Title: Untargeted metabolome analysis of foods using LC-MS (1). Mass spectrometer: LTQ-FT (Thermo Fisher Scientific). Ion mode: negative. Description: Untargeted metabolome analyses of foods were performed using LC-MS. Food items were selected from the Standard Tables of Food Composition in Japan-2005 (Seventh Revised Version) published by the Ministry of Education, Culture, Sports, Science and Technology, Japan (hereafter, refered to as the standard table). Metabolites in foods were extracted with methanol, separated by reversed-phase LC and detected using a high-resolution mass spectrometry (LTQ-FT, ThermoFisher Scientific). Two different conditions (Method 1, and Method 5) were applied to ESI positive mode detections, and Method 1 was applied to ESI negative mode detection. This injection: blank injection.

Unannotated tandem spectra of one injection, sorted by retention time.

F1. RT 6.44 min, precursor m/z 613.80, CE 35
567.65=100
526.81=58
570.75=54
575.16=40
523.85=30
595.90=18
522.11=17
539.72=16
569.29=9

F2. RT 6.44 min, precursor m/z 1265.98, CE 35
1106.04=100
1119.67=18

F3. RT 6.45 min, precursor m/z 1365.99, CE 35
1206.20=100

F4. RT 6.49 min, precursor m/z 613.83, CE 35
604.87=100
590.26=96
556.67=49
577.07=47
532.67=46
356.72=44
507.95=23
541.79=21
567.91=19

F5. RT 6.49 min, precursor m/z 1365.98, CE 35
1320.76=100
1365.67=50

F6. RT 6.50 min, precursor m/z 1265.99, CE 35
1105.84=100
1006.21=24
1177.33=18
1197.34=14
1016.19=12
1253.22=10

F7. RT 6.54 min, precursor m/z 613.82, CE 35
590.40=100
523.94=79
567.78=74
605.67=66
569.05=58
592.05=53
595.29=53
551.78=38
522.01=22
599.24=21

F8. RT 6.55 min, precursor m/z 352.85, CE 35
262.83=100
308.81=22
264.85=18
306.89=7
190.69=5
219.04=3

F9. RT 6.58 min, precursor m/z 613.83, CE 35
567.83=100
505.96=86
523.36=61
524.07=59
354.18=42
598.97=35
584.72=33
592.10=18

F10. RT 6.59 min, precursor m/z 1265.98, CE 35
1106.12=100
420.08=21
1245.87=20

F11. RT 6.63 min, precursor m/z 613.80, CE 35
568.95=100
595.86=62
567.76=49
590.50=47
523.63=36
582.37=28
525.59=28
468.38=21
567.06=15
585.54=10

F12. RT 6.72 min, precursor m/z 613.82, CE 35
590.23=100
557.83=90
523.66=64
577.24=42
550.75=40
603.66=36
581.06=35
569.93=27
467.99=25
595.95=15

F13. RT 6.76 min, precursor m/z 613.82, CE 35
591.09=100
604.36=85
590.18=81
595.69=79
524.85=73
578.19=69
551.72=53
523.85=43
572.25=41
613.63=40

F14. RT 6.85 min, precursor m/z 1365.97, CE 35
1206.41=100

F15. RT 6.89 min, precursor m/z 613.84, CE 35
604.52=100
568.02=25
590.46=18
605.80=16
591.27=14
569.79=11
596.33=10
613.79=10
581.77=9
578.08=9

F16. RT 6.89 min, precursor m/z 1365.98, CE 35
1205.90=100

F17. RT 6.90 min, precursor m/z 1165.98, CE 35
1006.20=100
1076.42=27
1079.35=6
906.15=3

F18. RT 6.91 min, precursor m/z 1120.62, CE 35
451.12=100
1074.47=97
1052.20=69

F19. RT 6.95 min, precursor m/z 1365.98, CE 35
1334.80=100

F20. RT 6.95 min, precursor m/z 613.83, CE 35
567.98=100
467.86=93
595.68=69
590.06=67
530.79=41
556.66=33
569.75=28
552.74=26
585.60=24
567.11=20

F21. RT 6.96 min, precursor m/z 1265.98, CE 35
1106.30=100
1245.90=42

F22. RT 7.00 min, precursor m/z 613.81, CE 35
568.02=100
560.92=88
507.56=46
553.46=41
583.70=34
596.76=29
569.42=20
585.66=17
469.90=17
595.77=15

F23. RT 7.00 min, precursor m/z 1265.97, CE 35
1105.99=100
1119.89=17
1245.25=9
1005.99=7
1107.56=4

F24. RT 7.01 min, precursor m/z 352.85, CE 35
262.79=100
306.98=19
190.70=12
264.86=11
308.99=8

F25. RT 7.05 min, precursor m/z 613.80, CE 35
590.71=100
525.81=87
603.91=77
539.94=48
577.55=42
567.00=34
595.98=30
537.71=28
585.36=21
541.72=19

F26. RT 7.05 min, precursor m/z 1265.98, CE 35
1106.13=100
1245.82=22
823.83=11
879.01=5

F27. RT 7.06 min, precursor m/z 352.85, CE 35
262.86=100
264.90=27
306.81=25
308.89=23
218.84=6
191.00=5
280.57=4
335.16=4

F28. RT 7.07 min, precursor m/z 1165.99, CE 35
1142.16=100

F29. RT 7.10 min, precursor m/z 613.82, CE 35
591.36=100
590.26=91
582.31=16
567.37=14
595.90=10
546.06=9
596.82=7
468.14=7
569.27=6
568.03=4

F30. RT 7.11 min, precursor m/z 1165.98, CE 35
1006.08=100
1134.10=39
1119.49=12
1146.30=8

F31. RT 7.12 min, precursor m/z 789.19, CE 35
756.77=100
638.37=34
771.56=25
263.22=23
742.68=17
770.69=9
719.95=7

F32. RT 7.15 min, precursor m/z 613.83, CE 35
525.92=100
479.04=76
604.43=61
567.63=44
595.76=39
467.92=38
581.79=34
564.08=29
590.20=29
560.10=28

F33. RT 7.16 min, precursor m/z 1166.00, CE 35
1005.90=100
1113.35=16
1122.12=15
1033.26=4
781.37=4

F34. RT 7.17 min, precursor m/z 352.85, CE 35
262.95=100
264.80=19
309.02=10
335.17=9
306.84=7
280.91=6
295.11=3

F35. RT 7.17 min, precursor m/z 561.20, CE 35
542.60=100
515.89=94
514.87=85
538.04=69
487.10=65
551.81=62
470.64=50
499.79=43
528.86=41
543.88=35

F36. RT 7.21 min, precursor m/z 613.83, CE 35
590.42=100
510.24=74
584.47=51
507.98=45
595.22=45
530.23=43
468.15=40
523.94=31
613.85=27
524.71=25

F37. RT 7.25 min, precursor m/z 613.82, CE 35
604.61=100
570.37=35
523.80=35
469.91=31
542.13=29
592.40=25
567.95=25
541.35=22
583.19=20
578.24=18

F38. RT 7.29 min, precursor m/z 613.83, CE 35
570.09=100
596.57=60
567.98=52
578.21=29
551.99=26
467.92=25
588.48=21
595.29=18
523.87=17
566.57=13

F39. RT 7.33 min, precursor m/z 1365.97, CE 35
1321.36=100

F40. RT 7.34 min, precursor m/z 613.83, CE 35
569.82=100
590.90=85
537.96=81
523.88=61
569.06=54
613.86=44
567.55=40
551.82=30
604.87=15
549.64=15

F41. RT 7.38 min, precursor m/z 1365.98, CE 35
1342.34=100
1206.17=64

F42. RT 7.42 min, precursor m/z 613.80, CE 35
595.89=100
567.87=82
569.49=80
590.70=60
604.58=43
522.04=40
599.21=15
524.02=12
518.29=10

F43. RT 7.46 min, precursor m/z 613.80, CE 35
523.86=100
567.83=97
597.06=46
467.81=42
570.83=40
469.86=30
525.55=29
604.85=16
543.01=13
559.00=9

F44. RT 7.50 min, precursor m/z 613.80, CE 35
590.31=100
614.03=80
568.78=26
512.88=26
525.60=26
581.31=15
551.99=11
435.51=11
567.59=10
563.60=9

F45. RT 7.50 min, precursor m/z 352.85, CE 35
262.94=100
265.12=11
308.91=10
190.99=8
334.93=8
218.69=6
316.98=5

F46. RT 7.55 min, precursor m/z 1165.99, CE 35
1006.10=100
1146.40=48
906.10=22
890.11=16
1046.47=6
1138.38=5

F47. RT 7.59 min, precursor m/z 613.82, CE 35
569.23=100
604.48=84
599.57=75
595.76=44
567.87=38
585.93=36
523.78=21
569.86=21
552.00=20
539.36=15

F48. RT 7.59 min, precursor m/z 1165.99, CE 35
1006.07=100
1142.05=13

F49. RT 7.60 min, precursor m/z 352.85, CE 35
262.82=100
264.94=42
307.04=24
308.93=22
190.92=19
218.84=11
334.98=6
336.35=4

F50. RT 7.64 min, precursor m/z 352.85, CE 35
262.84=100
264.91=18
308.77=10
218.87=9
334.98=7
190.91=5
290.91=4
292.05=4
307.06=4

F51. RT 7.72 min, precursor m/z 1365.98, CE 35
718.10=100
1206.42=78

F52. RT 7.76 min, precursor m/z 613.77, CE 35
523.78=100
549.98=85
576.62=84
569.40=80
585.80=53
567.83=33
589.45=28
525.82=23
598.66=15

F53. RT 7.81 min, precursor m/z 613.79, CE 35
601.09=100
523.87=74
569.93=60
499.95=34
304.92=30
567.83=29
469.91=28
468.05=25
485.75=10

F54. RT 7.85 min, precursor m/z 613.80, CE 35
567.11=100
569.08=78
589.88=61
234.31=60
589.14=57
567.86=50
613.99=43
305.75=14

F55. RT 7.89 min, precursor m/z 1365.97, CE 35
1334.62=100

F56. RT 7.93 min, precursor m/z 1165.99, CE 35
1006.11=100
1142.37=7

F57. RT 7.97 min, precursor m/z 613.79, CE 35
543.51=100
500.95=88
523.77=77
604.29=64
591.41=55
551.75=49
567.71=35
590.22=35
467.90=30
469.76=29

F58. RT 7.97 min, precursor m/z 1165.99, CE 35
1006.11=100
1142.44=43
906.25=12

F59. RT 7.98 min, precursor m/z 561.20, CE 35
542.74=100
514.59=75
530.78=67
537.95=62
515.76=60
513.28=51
543.80=47
486.69=30
538.70=26
498.57=25

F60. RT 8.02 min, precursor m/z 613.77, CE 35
595.87=100
590.63=52
469.96=43
579.65=42
581.89=36
540.21=33
567.89=26
569.65=13
527.10=6

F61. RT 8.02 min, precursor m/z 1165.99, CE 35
1005.98=100
933.75=20
1063.40=8
1119.18=6
906.05=6

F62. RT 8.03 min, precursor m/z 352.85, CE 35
262.83=100
308.88=21
307.07=15
264.86=12
190.87=12
242.18=4
316.11=3

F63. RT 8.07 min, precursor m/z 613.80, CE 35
590.80=100
595.76=61
485.84=40
567.91=36
583.34=32
572.91=26
508.94=25
563.49=24
570.75=18
546.08=18

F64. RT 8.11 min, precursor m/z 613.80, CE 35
590.84=100
566.91=56
569.59=55
595.62=45
538.89=34
552.79=28
523.80=26
589.93=21
468.20=20
591.44=18

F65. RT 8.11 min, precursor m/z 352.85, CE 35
262.82=100
306.96=80
264.78=34
218.98=19

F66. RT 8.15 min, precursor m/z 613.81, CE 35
574.28=100
568.61=42
567.69=35
551.84=17

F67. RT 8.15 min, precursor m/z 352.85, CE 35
262.93=100
264.95=18
309.10=14
306.99=9
219.01=8
335.25=6
306.28=6
190.96=4
234.89=3

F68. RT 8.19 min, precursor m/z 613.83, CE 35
555.66=100
523.93=100
605.05=58
569.54=45
598.43=41
545.24=36
567.80=33
552.13=17
613.65=15
573.17=14

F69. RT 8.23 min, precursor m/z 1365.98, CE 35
1037.83=100
1204.72=45
1205.94=32

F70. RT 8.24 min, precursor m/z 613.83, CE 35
567.56=100
590.74=61
607.22=45
568.16=37
554.47=31
524.74=22
551.79=20
557.80=19
548.23=18
513.96=13

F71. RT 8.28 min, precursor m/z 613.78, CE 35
590.59=100
584.73=44
523.89=36
539.12=27
602.21=27
567.59=16
592.07=12
605.08=11
576.02=9
570.89=6

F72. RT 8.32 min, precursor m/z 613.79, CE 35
591.10=100
596.09=66
551.71=39
523.58=32
604.94=25
307.67=23
581.41=21
468.30=21
585.79=15
566.70=8

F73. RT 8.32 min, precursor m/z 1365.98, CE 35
1205.96=100
1351.93=88

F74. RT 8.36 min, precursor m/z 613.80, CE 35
590.61=100
591.48=95
569.89=83
525.84=62
595.59=45
566.73=45
567.98=45
502.04=26
526.54=19
479.89=19

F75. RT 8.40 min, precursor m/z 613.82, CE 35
577.39=100
604.40=51
560.45=46
590.89=42
567.25=37
568.05=36
569.95=25
608.61=19
589.99=14
516.44=9

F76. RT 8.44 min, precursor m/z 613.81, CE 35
595.92=100
590.48=39
570.87=33
588.98=26
591.19=23
523.83=23
567.83=22
581.74=21
580.39=20
585.92=12

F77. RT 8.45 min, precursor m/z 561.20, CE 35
415.00=100
543.22=86
539.79=78
537.88=68
516.06=56
515.06=44
561.41=42
517.77=41
213.19=30
552.45=18

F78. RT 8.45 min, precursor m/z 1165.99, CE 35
1006.08=100

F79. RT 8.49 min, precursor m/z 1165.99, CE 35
1005.96=100
1128.48=27
1075.42=7
1058.64=6

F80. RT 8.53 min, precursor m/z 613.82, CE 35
569.25=100
591.41=57
590.41=39
605.34=38
556.26=30
545.24=24
512.74=20
567.81=18
557.57=17
583.59=14

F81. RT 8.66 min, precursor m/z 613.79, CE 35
590.70=100
567.74=71
581.30=46
469.54=28
568.74=26
580.12=18
551.63=18
595.79=13
579.10=12
605.79=11

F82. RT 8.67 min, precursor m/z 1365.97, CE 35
1320.49=100

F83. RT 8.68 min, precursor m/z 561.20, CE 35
538.20=100
529.20=88
514.96=66
516.74=59
543.08=48
471.61=37
492.98=31
486.93=23
493.85=12
543.80=12

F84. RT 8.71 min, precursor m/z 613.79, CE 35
567.38=100
568.14=100
523.68=76
583.64=66
595.89=66
570.93=43
467.75=39
539.86=35
604.90=29
496.20=29

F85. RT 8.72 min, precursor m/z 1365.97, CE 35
1205.90=100

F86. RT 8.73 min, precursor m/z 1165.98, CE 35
1006.10=100
972.06=16
1119.16=6

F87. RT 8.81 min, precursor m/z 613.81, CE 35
580.81=100
590.32=78
595.28=64
581.57=62
567.99=61
603.96=40
571.01=34
523.89=33
585.41=18
507.80=11

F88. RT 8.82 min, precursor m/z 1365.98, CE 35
820.54=100
1121.49=25

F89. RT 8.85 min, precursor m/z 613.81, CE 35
582.06=100
567.92=81
603.11=65
598.83=33
585.90=28
294.37=25
483.77=20
524.19=17
570.86=16

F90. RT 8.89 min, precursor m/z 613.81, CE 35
591.23=100
569.84=88
553.89=67
550.61=33
574.56=19
590.17=11
507.23=10

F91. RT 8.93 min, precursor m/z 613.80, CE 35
604.09=100
568.01=58
595.83=55
592.24=48
523.39=41
582.26=38
539.80=36
566.70=36
512.94=29
590.27=27

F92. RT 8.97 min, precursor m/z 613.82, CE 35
523.66=100
567.80=80
570.45=53
567.06=39
586.51=31
595.89=31
585.88=24
591.08=23
483.90=22
410.78=20

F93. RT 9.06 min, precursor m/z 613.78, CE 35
590.29=100
604.28=58
586.14=20
580.25=18
568.39=15
569.43=12
546.09=9
522.76=8
570.20=7
526.97=6

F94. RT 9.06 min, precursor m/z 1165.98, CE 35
1006.09=100
906.25=18

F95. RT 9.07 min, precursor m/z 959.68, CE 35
927.11=100

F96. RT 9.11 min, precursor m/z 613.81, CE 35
590.36=100
606.00=43
545.07=29
568.53=14
595.57=13
569.91=8
560.40=6
604.71=5
552.98=5
586.77=4

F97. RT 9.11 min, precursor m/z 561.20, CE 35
551.87=100
542.77=48
530.95=47
515.47=44
537.86=37
524.80=19
546.91=18
472.94=18
543.69=15
498.80=13

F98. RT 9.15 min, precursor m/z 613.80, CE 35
567.90=100
590.69=70
592.32=67
593.57=42
572.54=33
570.31=30
599.79=27
523.89=22
485.29=19
595.64=16

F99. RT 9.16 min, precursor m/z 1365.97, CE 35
1105.99=100
1319.34=96

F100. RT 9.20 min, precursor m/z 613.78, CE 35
582.94=100
567.92=87
581.48=80
591.26=57
545.78=55
523.52=53
595.77=48
470.05=39
567.17=29
568.87=24

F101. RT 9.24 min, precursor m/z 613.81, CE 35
523.70=100
595.64=59
518.59=39
468.33=27
540.57=18
613.67=17
590.30=16
567.89=15
606.50=12
478.68=9

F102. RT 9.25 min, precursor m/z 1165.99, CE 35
1006.22=100

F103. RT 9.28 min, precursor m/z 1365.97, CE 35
1206.23=100

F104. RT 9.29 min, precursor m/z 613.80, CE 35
598.74=100
467.79=52
594.91=35
541.80=33
438.28=19
523.99=15
567.02=12
590.87=11
566.32=11
595.89=9

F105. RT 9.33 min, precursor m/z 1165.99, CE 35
1005.79=100
906.12=28
1146.53=5

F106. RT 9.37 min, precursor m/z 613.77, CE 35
591.29=100
546.95=84
567.64=76
598.41=66
582.13=49
485.89=43
545.70=27
523.68=18
541.85=18
590.27=13

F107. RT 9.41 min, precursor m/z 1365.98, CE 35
1276.29=100
816.25=94
1205.81=60
1039.24=57

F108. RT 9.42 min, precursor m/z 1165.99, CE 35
1005.98=100
906.15=21
470.48=12
993.55=8
820.71=5

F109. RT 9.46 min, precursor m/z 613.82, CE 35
596.09=100
590.30=89
590.95=88
527.38=54
591.98=48
585.44=40
552.83=37
581.43=31
568.04=19
566.86=13

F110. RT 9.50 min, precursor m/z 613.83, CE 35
604.96=100
581.73=98
599.83=58
570.20=57
596.08=49
553.05=48
530.06=34
590.78=33
567.54=26

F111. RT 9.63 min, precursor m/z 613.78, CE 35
595.69=100
568.61=85
590.86=63
549.94=41
523.66=27
592.90=24
515.00=22
575.66=20
467.77=20
260.23=13

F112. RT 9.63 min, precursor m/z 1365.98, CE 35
1206.12=100

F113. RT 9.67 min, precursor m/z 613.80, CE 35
581.99=100
595.44=57
565.82=51
567.64=34
614.04=22
539.76=20
568.79=17
572.31=17
468.00=12
566.99=9

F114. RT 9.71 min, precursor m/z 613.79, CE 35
567.93=100
590.65=73
599.04=62
577.03=56
583.38=30
424.76=17
591.85=16
307.74=13

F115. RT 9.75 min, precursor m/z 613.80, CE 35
590.51=100
584.77=42
581.49=32
569.78=32
358.07=32
582.99=26
587.30=24
595.50=20
568.18=18
524.90=15

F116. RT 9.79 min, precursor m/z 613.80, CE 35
591.50=100
604.42=71
605.22=71
567.37=56
593.90=37
581.35=34
522.53=31
568.15=25
582.27=19
469.86=16

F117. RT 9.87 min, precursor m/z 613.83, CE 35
523.40=100
570.66=82
540.20=58
582.68=45
589.99=44
567.84=41
569.54=32
556.10=24
596.22=23
590.88=20

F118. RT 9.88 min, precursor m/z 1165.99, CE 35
1006.04=100
1112.52=21
